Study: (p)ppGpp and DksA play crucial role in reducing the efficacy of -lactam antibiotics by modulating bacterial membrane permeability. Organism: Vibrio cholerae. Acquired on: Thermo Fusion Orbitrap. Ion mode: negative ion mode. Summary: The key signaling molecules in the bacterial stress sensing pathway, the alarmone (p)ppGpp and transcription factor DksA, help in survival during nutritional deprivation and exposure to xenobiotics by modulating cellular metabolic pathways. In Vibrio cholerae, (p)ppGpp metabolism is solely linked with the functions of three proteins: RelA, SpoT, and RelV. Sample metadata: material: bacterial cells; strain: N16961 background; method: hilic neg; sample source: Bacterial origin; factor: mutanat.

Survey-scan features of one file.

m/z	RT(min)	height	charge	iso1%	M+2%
468.9238	18.41	4.4e3	-	-	-
346.9283	18.44	4.7e3	-	-	-
129.0555	18.47	3.5e4	-	-	-
115.0399	18.47	3.4e4	-	-	-
588.8347	18.47	7.7e3	-	-	-
254.8908	18.50	4.9e3	-	-	-
458.9096	18.53	4.6e3	-	-	-
272.9697	18.56	5.4e3	-	-	-
162.9398	18.56	5.0e3	-	-	-
102.9566	18.56	4.9e3	-	-	-
185.0819	18.59	1.0e4	-	-	-
375.2486	18.59	5.8e3	-	-	-
225.1861	18.68	5.0e3	-	-	-
134.0471	18.70	4.0e4	-	-	-
129.0556	18.70	3.7e4	1	10	-
408.9116	18.70	1.4e4	-	-	-
142.0508	18.70	7.6e3	-	-	-
98.9667	18.76	4.8e4	-	-	-
670.8376	18.76	4.5e3	-	-	-
116.9723	18.79	5.3e4	-	-	-
264.9609	18.79	1.6e4	-	-	-
378.8647	18.79	6.3e3	-	-	-
169.0869	18.79	5.9e3	-	-	-
83.0249	18.82	2.8e4	-	-	-
163.0763	18.82	4.6e3	-	-	-
127.0011	18.85	3.7e4	-	-	-
218.0065	18.85	1.1e4	-	-	-
183.1026	18.85	6.2e3	-	-	-
143.0210	18.85	5.2e3	-	-	-
98.9667	18.88	5.1e4	-	-	-
173.1182	18.88	5.8e3	-	-	-
157.0869	18.91	3.6e4	-	-	-
143.9784	18.91	5.9e3	-	-	-
171.1026	18.94	3.3e4	-	-	-
338.7755	18.94	4.4e3	-	-	-
115.0399	18.97	4.3e4	-	-	-
291.0275	18.97	7.6e3	-	-	-
184.9942	18.97	7.0e3	-	-	-
155.0712	18.97	5.9e3	-	-	-
484.8420	18.97	5.8e3	-	-	-
112.0232	18.97	5.5e3	-	-	-
129.0556	19.00	3.4e4	-	-	-
112.0514	19.00	4.4e3	-	-	-
131.0348	19.03	7.4e3	-	-	-
112.9991	19.03	7.2e3	-	-	-
254.9680	19.05	1.9e4	-	-	-
566.7878	19.05	7.6e3	-	-	-
167.0713	19.05	5.4e3	-	-	-
187.1339	19.05	4.6e3	-	-	-
622.7495	19.05	4.5e3	-	-	-
310.9345	19.08	2.4e4	-	-	-
177.0920	19.08	4.6e3	-	-	-
101.0242	19.14	4.8e4	-	-	-
270.2158	19.14	4.9e3	-	-	-
211.1340	19.14	4.4e3	-	-	-
105.0192	19.17	2.9e4	-	-	-
117.0555	19.17	9.6e3	-	-	-
137.0242	19.17	8.5e3	-	-	-
662.7673	19.17	6.7e3	-	-	-
154.0621	19.17	6.4e3	-	-	-
324.9821	19.20	4.7e3	-	-	-
352.9452	19.23	9.6e3	-	-	-
426.8777	19.23	4.5e3	-	-	-
143.0712	19.26	3.6e4	-	-	-
127.0148	19.26	8.2e3	-	-	-
228.0082	19.26	6.0e3	-	-	-
113.0606	19.26	5.8e3	-	-	-
98.0246	19.29	3.1e4	-	-	-
95.0249	19.29	1.0e4	-	-	-
270.2077	19.29	6.7e3	-	-	-
221.9706	19.29	4.4e3	-	-	-
232.9791	19.32	7.1e3	-	-	-
160.9113	19.35	2.7e4	-	-	-
137.0355	19.35	1.2e4	-	-	-
362.9380	19.35	8.4e3	-	-	-
330.8981	19.35	4.6e3	-	-	-
265.1481	19.38	5.5e4	1	13	-
115.0399	19.38	3.7e4	-	-	-
169.8771	19.38	1.9e4	-	-	-
309.1741	19.38	1.0e4	-	-	-
240.9164	19.38	8.8e3	-	-	-
202.9604	19.38	7.0e3	-	-	-
78.9187	19.38	6.6e3	-	-	-
136.0402	19.38	6.5e3	-	-	-
295.2280	19.38	5.2e3	-	-	-
139.0511	19.38	5.1e3	-	-	-
395.1301	19.41	8.1e3	-	-	-
385.1014	19.41	7.5e3	-	-	-
136.9414	19.41	4.7e3	-	-	-
72.0089	19.41	4.7e3	-	-	-
241.2174	19.44	3.7e4	1	15	-
293.1796	19.44	3.4e4	-	-	-
220.9710	19.44	3.3e4	-	-	-
409.1459	19.44	1.8e4	-	-	-
125.0355	19.44	9.7e3	-	-	-
337.2056	19.44	9.2e3	-	-	-
156.0012	19.44	8.8e3	-	-	-
212.9893	19.44	8.4e3	-	-	-
107.0249	19.44	7.3e3	-	-	-
87.0198	19.44	5.8e3	-	-	-
222.9681	19.47	1.6e4	-	-	-
267.2331	19.47	1.4e4	-	-	-
423.1617	19.47	1.1e4	-	-	-
244.9612	19.47	1.0e4	-	-	-
271.2281	19.47	1.0e4	-	-	-
299.2593	19.47	9.4e3	-	-	-
97.0405	19.47	9.1e3	-	-	-
113.0355	19.47	7.8e3	-	-	-
82.0296	19.47	5.4e3	-	-	-
269.2488	19.50	4.6e4	-	-	-
164.0716	19.50	8.9e3	-	-	-
436.8706	19.50	7.0e3	-	-	-
321.2108	19.50	5.5e3	-	-	-
123.0198	19.50	5.3e3	-	-	-
558.8925	19.50	4.8e3	-	-	-
295.2645	19.50	4.6e3	-	-	-
158.9117	19.53	3.1e4	-	-	-
167.8775	19.53	1.9e4	-	-	-
228.0045	19.53	1.2e4	-	-	-
169.8745	19.53	7.8e3	-	-	-
136.0515	19.53	7.2e3	-	-	-
108.0201	19.53	7.0e3	-	-	-
208.9943	19.53	5.9e3	-	-	-
309.2802	19.53	5.9e3	-	-	-
172.9578	19.55	3.1e4	-	-	-
234.1501	19.55	2.9e4	-	-	-
127.0011	19.55	2.5e4	-	-	-
352.2131	19.55	2.5e4	1	27	-
109.0406	19.55	2.5e4	-	-	-
328.1687	19.55	2.0e4	1	23	32
167.9832	19.55	1.6e4	-	-	-
168.9805	19.55	1.2e4	-	-	-
171.0677	19.55	1.1e4	-	-	-
460.9153	19.55	8.0e3	-	-	-
221.1548	19.55	7.8e3	-	-	-
122.0358	19.55	7.1e3	-	-	-
235.1216	19.55	5.9e3	-	-	-
116.0252	19.55	5.3e3	-	-	-
297.2801	19.55	4.8e3	-	-	-
124.0514	19.55	4.6e3	-	-	-
89.0242	19.58	4.8e4	-	-	-
157.0519	19.58	1.0e4	-	-	-
140.9859	19.58	9.9e3	-	-	-
229.0018	19.58	8.8e3	-	-	-
148.0259	19.58	8.1e3	-	-	-
130.0409	19.58	6.8e3	-	-	-
151.0511	19.58	5.5e3	-	-	-
144.0566	19.58	5.1e3	-	-	-
666.0605	19.58	4.7e3	-	-	-
138.0307	19.58	4.4e3	-	-	-
101.0242	19.61	3.8e4	-	-	-
106.0409	19.61	2.5e4	-	-	-
311.2957	19.61	1.3e4	-	-	-
172.0628	19.61	9.8e3	-	-	-
164.0208	19.61	8.0e3	-	-	-
210.9316	19.61	7.3e3	-	-	-
134.0358	19.61	6.0e3	-	-	-
224.1657	19.64	2.3e4	1	20	-
91.0300	19.64	2.3e4	-	-	-
467.2441	19.64	1.9e4	-	-	-
337.3115	19.64	1.4e4	-	-	-
118.0409	19.64	1.0e4	-	-	-
125.8989	19.64	7.5e3	-	-	-
136.9910	19.64	7.3e3	-	-	-
206.1551	19.64	7.3e3	-	-	-
114.9361	19.64	6.8e3	-	-	-
144.0453	19.64	6.7e3	-	-	-
189.0894	19.64	5.6e3	-	-	-
105.0456	19.64	4.7e3	-	-	-
96.9599	19.64	4.4e3	-	-	-
123.9019	19.67	2.3e4	-	-	-
408.9466	19.67	9.6e3	-	-	-
414.3592	19.67	9.5e3	-	-	-
120.0565	19.67	8.1e3	-	-	-
414.8504	19.67	7.5e3	-	-	-
344.9312	19.67	7.3e3	-	-	-
420.9652	19.67	5.0e3	-	-	-
251.1484	19.67	4.9e3	-	-	-
268.9977	19.67	4.9e3	-	-	-
380.8894	19.70	1.3e4	-	-	-
382.8864	19.70	1.2e4	-	-	-
406.9496	19.70	1.1e4	-	-	-
132.0566	19.70	7.0e3	-	-	-
384.8834	19.70	6.7e3	-	-	-
374.9856	19.70	5.9e3	-	-	-
416.8480	19.70	5.8e3	-	-	-
622.7497	19.70	5.1e3	-	-	-
173.9574	19.70	4.5e3	-	-	-
196.9943	19.73	1.2e4	-	-	-
125.9001	19.73	9.5e3	-	-	-
458.7998	19.73	7.4e3	-	-	-
180.8400	19.73	6.8e3	-	-	-
422.9611	19.73	5.5e3	-	-	-
167.9870	19.73	4.8e3	-	-	-
368.8358	19.76	2.7e4	-	-	-
123.0562	19.76	6.5e3	-	-	-
409.3115	19.76	5.7e3	-	-	-
141.0920	19.76	4.9e3	-	-	-
664.6825	19.76	4.7e3	-	-	-
459.3271	19.79	1.8e4	1	41	-
154.9472	19.79	9.0e3	-	-	-
438.8680	19.79	4.6e3	-	-	-
370.8333	19.82	1.8e4	-	-	-
378.2280	19.82	1.1e4	-	-	-
519.3483	19.82	7.4e3	-	-	-
514.8186	19.82	5.8e3	-	-	-
550.7955	19.82	4.6e3	-	-	-
99.0198	19.82	4.6e3	-	-	-
280.9085	19.85	4.8e3	-	-	-
534.8481	19.85	4.7e3	-	-	-
638.7228	19.85	4.6e3	-	-	-
252.8926	19.88	3.4e4	-	-	-
272.8562	19.88	1.9e4	-	-	-
178.0622	19.88	4.5e3	-	-	-
490.9147	19.91	5.4e3	-	-	-
194.9058	19.91	5.3e3	-	-	-
604.7828	19.91	4.4e3	-	-	-
98.9667	19.94	5.0e4	-	-	-
350.8697	19.94	1.6e4	-	-	-
230.9236	19.94	7.0e3	-	-	-
108.0212	19.94	4.7e3	-	-	-
256.8821	19.97	1.0e4	-	-	-
460.7973	19.97	7.1e3	-	-	-
520.6958	19.97	6.0e3	-	-	-
446.7634	19.97	6.0e3	-	-	-
394.7945	19.97	5.5e3	-	-	-
136.9414	19.97	5.1e3	-	-	-
227.9829	19.97	5.0e3	-	-	-
238.9109	19.97	4.6e3	-	-	-
114.9801	20.00	4.0e4	-	-	-
428.7916	20.00	1.0e4	-	-	-
524.7715	20.00	6.6e3	-	-	-
352.8678	20.00	5.7e3	-	-	-
444.8231	20.00	5.5e3	-	-	-
640.7206	20.00	4.8e3	-	-	-
236.9186	20.03	2.0e4	-	-	-
466.8129	20.03	1.4e4	-	-	-
408.8284	20.03	1.1e4	-	-	-
254.8907	20.03	8.8e3	-	-	-
416.8414	20.03	8.1e3	-	-	-
396.8388	20.03	6.4e3	-	-	-
326.1109	20.03	4.9e3	-	-	-
160.9493	20.06	2.4e4	-	-	-
264.8429	20.06	8.9e3	-	-	-
588.7512	20.06	7.2e3	-	-	-
113.0355	20.06	4.9e3	-	-	-
394.8595	20.09	1.5e4	-	-	-
432.8154	20.09	1.1e4	-	-	-
556.6934	20.09	6.0e3	-	-	-
616.6752	20.09	5.5e3	-	-	-
134.8945	20.12	5.6e4	-	-	-
392.7971	20.12	8.2e3	-	-	-
225.1861	20.12	5.4e3	-	-	-
530.8499	20.12	4.5e3	-	-	-
270.8588	20.15	4.5e4	-	-	-
468.8105	20.15	1.2e4	-	-	-
135.8946	20.15	1.0e4	-	-	-
452.8365	20.15	8.8e3	-	-	-
526.7691	20.15	7.2e3	-	-	-
410.8262	20.15	6.1e3	-	-	-
158.9700	20.18	5.4e4	-	-	-
518.6984	20.18	8.2e3	-	-	-
334.8384	20.20	2.2e4	-	-	-
142.9960	20.20	1.0e4	-	-	-
74.9617	20.20	5.9e3	-	-	-
392.8546	20.20	5.4e3	-	-	-
296.8825	20.23	2.2e4	-	-	-
542.7430	20.23	9.1e3	-	-	-
312.8488	20.23	8.9e3	-	-	-
354.8412	20.23	5.1e3	-	-	-
108.0214	20.23	4.9e3	-	-	-
223.0824	20.23	4.8e3	-	-	-
446.7452	20.23	4.7e3	-	-	-
136.8916	20.26	2.2e4	-	-	-
94.9804	20.26	2.1e4	-	-	-
424.8023	20.26	1.3e4	-	-	-
362.8201	20.26	8.3e3	-	-	-
410.7687	20.26	7.9e3	-	-	-
508.7457	20.26	7.2e3	-	-	-
160.9681	20.26	6.7e3	-	-	-
394.7946	20.26	5.9e3	-	-	-
248.8688	20.26	5.1e3	-	-	-
145.0505	20.26	4.6e3	-	-	-
360.3121	20.29	4.9e4	-	-	-
111.0198	20.29	4.8e4	-	-	-
346.2965	20.29	8.3e3	-	-	-
468.7923	20.29	7.9e3	-	-	-
506.8054	20.32	8.3e3	-	-	-
582.6781	20.32	6.4e3	-	-	-
492.7717	20.32	5.2e3	-	-	-
116.9723	20.35	5.3e4	-	-	-
372.8127	20.35	9.8e3	-	-	-
294.8199	20.35	8.5e3	-	-	-
522.7794	20.35	6.6e3	-	-	-
580.7382	20.35	5.4e3	-	-	-
370.8150	20.38	1.6e4	-	-	-
444.7658	20.38	1.4e4	-	-	-
318.8644	20.38	1.2e4	-	-	-
312.7915	20.38	1.1e4	-	-	-
566.7044	20.38	6.8e3	-	-	-
336.8177	20.38	6.6e3	-	-	-
298.8618	20.38	6.2e3	-	-	-
92.9278	20.41	3.1e4	-	-	-
212.8741	20.41	1.7e4	-	-	-
490.7743	20.41	8.1e3	-	-	-
468.7270	20.41	6.7e3	-	-	-
157.0519	20.41	6.2e3	-	-	-
320.8043	20.41	5.9e3	-	-	-
133.9496	20.41	5.2e3	-	-	-
159.9652	20.44	2.0e4	-	-	-
408.7709	20.44	1.4e4	-	-	-
230.8453	20.44	1.3e4	-	-	-
590.7490	20.44	5.6e3	-	-	-
600.7021	20.44	4.7e3	-	-	-
326.8252	20.47	2.3e4	-	-	-
310.8513	20.47	1.8e4	-	-	-
238.8594	20.47	1.0e4	-	-	-
564.7069	20.47	6.4e3	-	-	-
530.7926	20.47	5.1e3	-	-	-
196.9834	20.50	6.0e3	-	-	-
374.7920	20.50	5.1e3	-	-	-
470.7898	20.50	4.7e3	-	-	-
328.8228	20.53	1.3e4	-	-	-
220.8873	20.53	1.3e4	-	-	-
506.7480	20.53	7.4e3	-	-	-
298.8806	20.53	6.6e3	-	-	-
246.8716	20.53	6.2e3	-	-	-
134.9255	20.56	3.8e4	-	-	-
460.7140	20.56	7.5e3	-	-	-
92.9327	20.56	6.3e3	-	-	-
214.8713	20.56	5.6e3	-	-	-
118.9181	20.56	5.4e3	-	-	-
274.8541	20.56	4.9e3	-	-	-
121.9439	20.56	4.6e3	-	-	-
344.7913	20.59	2.7e4	-	-	-
402.7558	20.59	9.5e3	-	-	-
520.6780	20.59	8.2e3	-	-	-
426.8005	20.59	6.2e3	-	-	-
604.7255	20.59	5.8e3	-	-	-
272.8381	20.62	1.7e4	-	-	-
116.9594	20.62	1.4e4	-	-	-
482.7036	20.62	7.5e3	-	-	-
386.7240	20.62	7.2e3	-	-	-
540.7456	20.62	6.9e3	-	-	-
436.7526	20.62	6.6e3	-	-	-
544.7223	20.62	5.8e3	-	-	-
360.7395	20.62	5.0e3	-	-	-
236.8613	20.65	4.3e4	-	-	-
228.8481	20.65	3.3e4	-	-	-
302.7807	20.65	1.8e4	-	-	-
310.7939	20.65	1.6e4	-	-	-
262.8456	20.65	1.2e4	-	-	-
286.8069	20.65	1.0e4	-	-	-
384.7838	20.65	9.8e3	-	-	-
466.7295	20.65	7.6e3	-	-	-
484.7585	20.65	7.0e3	-	-	-
158.1266	20.65	5.1e3	-	-	-
448.8467	20.65	4.7e3	-	-	-
346.7887	20.68	2.1e4	-	-	-
442.7684	20.68	1.4e4	-	-	-
212.9573	20.68	8.5e3	-	-	-
484.7011	20.68	8.4e3	-	-	-
348.7863	20.68	7.6e3	-	-	-
492.6567	20.68	7.3e3	-	-	-
336.8366	20.68	6.9e3	-	-	-
558.6905	20.68	6.6e3	-	-	-
420.7787	20.68	6.6e3	-	-	-
500.7301	20.68	6.2e3	-	-	-
580.6807	20.68	6.0e3	-	-	-
518.6805	20.68	4.7e3	-	-	-
582.7348	20.68	4.4e3	-	-	-
328.8174	20.71	1.7e4	-	-	-
482.7610	20.71	6.2e3	-	-	-
458.7165	20.71	6.1e3	-	-	-
93.0092	20.71	4.7e3	-	-	-
227.9829	20.71	4.7e3	-	-	-
430.7891	20.71	4.6e3	-	-	-
386.7814	20.74	7.8e3	-	-	-
434.7552	20.74	7.2e3	-	-	-
296.8174	20.74	5.5e3	-	-	-
375.2486	20.74	5.2e3	-	-	-
134.9444	20.77	6.6e3	-	-	-
306.7755	20.77	5.2e3	-	-	-
88.0038	20.77	5.0e3	-	-	-
230.8403	20.80	2.1e4	-	-	-
232.8374	20.80	1.3e4	-	-	-
502.7245	20.80	8.6e3	-	-	-
444.7477	20.80	6.8e3	-	-	-
520.6959	20.80	6.7e3	-	-	-
466.8704	20.80	4.4e3	-	-	-
400.7579	20.83	1.2e4	-	-	-
384.7266	20.83	7.2e3	-	-	-
498.7350	20.83	6.0e3	-	-	-
534.6464	20.83	5.5e3	-	-	-
346.7706	20.85	1.3e4	-	-	-
117.9546	20.85	9.8e3	-	-	-
274.8355	20.85	9.6e3	-	-	-
378.7109	20.85	9.6e3	-	-	-
372.7944	20.85	6.7e3	-	-	-
476.6881	20.85	6.2e3	-	-	-
